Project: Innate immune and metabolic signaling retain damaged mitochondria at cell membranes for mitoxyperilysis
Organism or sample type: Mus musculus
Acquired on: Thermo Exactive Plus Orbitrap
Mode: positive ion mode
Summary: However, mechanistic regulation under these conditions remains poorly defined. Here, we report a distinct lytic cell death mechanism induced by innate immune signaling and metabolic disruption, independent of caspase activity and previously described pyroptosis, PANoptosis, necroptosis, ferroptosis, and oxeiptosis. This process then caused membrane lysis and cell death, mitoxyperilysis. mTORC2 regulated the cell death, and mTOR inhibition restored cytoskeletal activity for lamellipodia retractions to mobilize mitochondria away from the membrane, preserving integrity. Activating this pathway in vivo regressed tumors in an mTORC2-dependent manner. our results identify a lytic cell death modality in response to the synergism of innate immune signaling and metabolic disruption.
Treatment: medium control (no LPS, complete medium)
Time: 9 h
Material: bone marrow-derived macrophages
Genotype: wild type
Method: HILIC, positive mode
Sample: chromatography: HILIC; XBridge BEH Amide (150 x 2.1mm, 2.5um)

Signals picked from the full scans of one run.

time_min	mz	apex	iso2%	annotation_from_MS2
17.91	164.9299	2.3e7	-
17.91	350.9171	7.2e6	-
17.91	246.9325	6.9e6	-
17.91	268.9145	6.7e6	-
17.91	142.9480	5.9e6	-
17.91	328.9352	4.6e6	-
17.91	186.9118	4.2e6	-
17.91	678.9278	3.7e6	5
17.91	492.9416	3.4e6	-
17.91	432.9203	2.7e6	-
17.95	596.9687	5.5e6	-
17.95	555.9660	5.0e6	-
17.95	637.9684	4.7e6	-
17.95	596.9265	3.8e6	-
17.95	760.9304	3.0e6	6
17.99	314.0190	1.5e7	2
17.99	150.0136	1.5e7	-
17.99	560.0277	6.2e6	-
17.99	478.0252	4.7e6	-
17.99	642.0302	3.4e6	-
17.99	396.0219	3.4e6	-
18.03	678.9705	3.9e6	-
18.03	719.9711	3.2e6	-
18.06	260.0264	4.5e6	-
18.06	424.0321	4.0e6	-
18.06	514.9658	3.4e6	-
18.06	588.0382	3.0e6	-
18.06	238.0446	2.7e6	-
18.14	177.0245	2.8e6	-
18.33	164.9204	1.9e7	-
18.33	328.9257	8.4e6	-
18.33	246.9230	8.3e6	-
18.33	585.9721	6.1e6	-
18.33	410.9288	5.6e6	-
18.33	492.9321	5.2e6	-
18.33	626.9728	5.1e6	-
18.33	667.9746	4.5e6	-
18.33	708.9752	3.8e6	-
18.33	574.9345	3.7e6	-
18.33	656.9368	3.7e6	-
18.33	738.9397	3.4e6	-
18.33	820.9423	3.0e6	-
18.33	749.9757	2.9e6	-
18.33	790.9777	2.9e6	-
18.33	544.9714	2.8e6	-
18.41	203.0524	6.5e6	-
18.41	225.0342	3.6e6	-
18.44	237.9959	3.4e6	-
18.63	433.0036	2.0e8	2
18.63	597.0096	1.1e8	-
18.90	268.9977	6.1e8	1
18.90	104.9922	2.2e8	-
18.90	186.9951	2.0e8	1
18.90	351.0005	1.3e8	2
18.90	254.9822	4.8e6	-
19.28	568.1835	8.8e6	5
19.36	289.9745	2.7e6	-
19.40	207.9720	6.7e6	-
19.51	185.9901	4.3e6	-
19.63	613.1571	1.2e7	7
19.63	635.1392	9.4e6	8
19.63	307.0824	8.4e6	-
19.63	657.1213	4.9e6	-
19.63	679.1023	3.7e6	-
19.67	74.0964	4.8e6	-
19.83	771.2608	4.8e6	9
19.94	310.0394	3.9e6	-
19.98	228.0368	7.9e6	-
20.10	206.0550	2.3e7	1
20.18	248.1599	3.1e6	-	C10H22N3O4+
20.22	131.1178	1.4e7	-	C6H15N2O+
20.26	262.1503	9.5e6	-
20.26	460.2506	3.2e6	-	C18H34N7O7+
20.26	232.1400	3.1e6	-
20.26	770.2770	2.8e6	-
20.30	218.1496	7.8e6	-	C9H20N3O3+
20.42	276.1547	4.7e6	-	C11H21N3O5 [M+H]+
20.46	184.0731	1.1e8	1	C5H15NO4P+
20.50	730.2353	4.4e6	6	C26H45NNaO21+
20.50	708.2531	3.0e6	7
20.54	246.1555	3.2e6	-	C9H20N5O3+
20.70	275.1706	4.6e6	-
20.70	234.1443	2.7e6	-
20.74	155.9741	5.0e6	-
20.74	204.1340	2.9e6	-
20.78	375.2227	3.0e6	-	C16H31N4O6+
20.82	218.1495	1.6e7	1	C9H20N3O3+
20.82	156.0767	6.2e6	-
21.63	204.1340	7.2e6	-
21.95	203.1500	4.8e6	6
21.99	399.1434	6.1e6	4	S-adenosyl-L-methionine, C15H22N6O5S [M+H]+
22.03	260.1962	5.7e6	-	C12H26N3O3+
22.12	246.1806	3.3e6	-	C11H24N3O3+
22.16	157.9746	7.1e6	36
22.16	124.0869	5.6e6	-
22.16	199.0010	5.5e6	40
22.28	161.1284	1.2e7	-
22.28	144.1018	7.3e6	-	C7H14NO2+
22.28	157.1699	2.7e6	-	4-Amino-2,2,6,6-tetramethylpyridine, C9H20N2 [M+H]+
22.32	189.1595	4.0e6	-	C9H21N2O2+
